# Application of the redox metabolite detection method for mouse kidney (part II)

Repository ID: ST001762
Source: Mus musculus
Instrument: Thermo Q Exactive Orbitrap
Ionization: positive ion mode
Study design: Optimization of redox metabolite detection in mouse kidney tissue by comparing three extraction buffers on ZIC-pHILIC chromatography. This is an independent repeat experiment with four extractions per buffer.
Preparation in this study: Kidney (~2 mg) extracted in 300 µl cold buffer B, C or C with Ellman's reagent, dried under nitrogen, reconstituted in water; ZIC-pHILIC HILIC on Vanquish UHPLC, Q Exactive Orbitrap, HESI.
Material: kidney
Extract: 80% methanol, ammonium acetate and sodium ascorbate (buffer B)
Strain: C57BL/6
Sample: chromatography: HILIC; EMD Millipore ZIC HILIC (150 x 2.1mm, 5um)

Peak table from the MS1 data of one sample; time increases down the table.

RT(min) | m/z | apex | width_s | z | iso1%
6.48 | 209.018 | 6.4e5 | 19 | - | -
6.48 | 232.094 | 4.4e5 | 21 | - | -
6.48 | 512.159 | 4.2e5 | 24 | 1 | 22
6.48 | 203.103 | 2.6e5 | 21 | - | -
6.48 | 421.335 | 2.5e5 | 135 | - | -
6.48 | 436.342 | 2.3e5 | 53 | 1 | 41
6.48 | 136.043 | 2.3e5 | 16 | - | -
6.48 | 445.180 | 2.3e5 | 19 | - | -
6.48 | 517.430 | 1.9e5 | 62 | - | -
6.48 | 545.461 | 1.6e5 | 18 | - | -
6.48 | 343.161 | 1.3e5 | 18 | - | -
6.48 | 380.117 | 1.1e5 | 22 | - | -
6.48 | 269.113 | 1.1e5 | 30 | - | -
6.48 | 761.588 | 1.0e5 | 31 | - | -
6.48 | 235.913 | 9.8e4 | 28 | - | -
6.48 | 492.405 | 9.0e4 | 86 | - | -
6.48 | 111.055 | 8.6e4 | 21 | - | -
6.48 | 202.107 | 8.1e4 | 19 | - | -
6.48 | 426.199 | 7.6e4 | 13 | - | -
6.48 | 215.158 | 7.5e4 | 68 | - | -
6.48 | 263.171 | 7.2e4 | 6 | - | -
6.50 | 838.165 | 2.3e5 | 30 | 1 | 33
6.50 | 289.176 | 2.2e5 | 19 | - | -
6.50 | 466.203 | 2.0e5 | 19 | - | -
6.50 | 365.193 | 1.1e5 | 15 | - | -
6.50 | 212.104 | 9.5e4 | 18 | - | -
6.50 | 279.064 | 6.9e4 | 18 | - | -
6.50 | 275.123 | 6.7e4 | 16 | - | -
6.50 | 184.108 | 6.5e4 | 33 | - | -
6.53 | 199.063 | 2.8e5 | 21 | - | -
6.53 | 138.060 | 2.4e5 | 18 | - | -
6.53 | 198.087 | 1.9e5 | 21 | - | -
6.53 | 209.154 | 1.3e5 | 67 | - | -
6.53 | 221.045 | 1.0e5 | 12 | - | -
6.53 | 115.964 | 7.8e4 | 33 | - | -
6.53 | 192.106 | 7.6e4 | 18 | - | -
6.53 | 192.032 | 6.9e4 | 9 | - | -
6.55 | 112.051 | 1.1e6 | 21 | - | -
6.55 | 130.159 | 1.1e6 | 90 | 1 | 10
6.55 | 152.057 | 8.5e5 | 7 | - | -
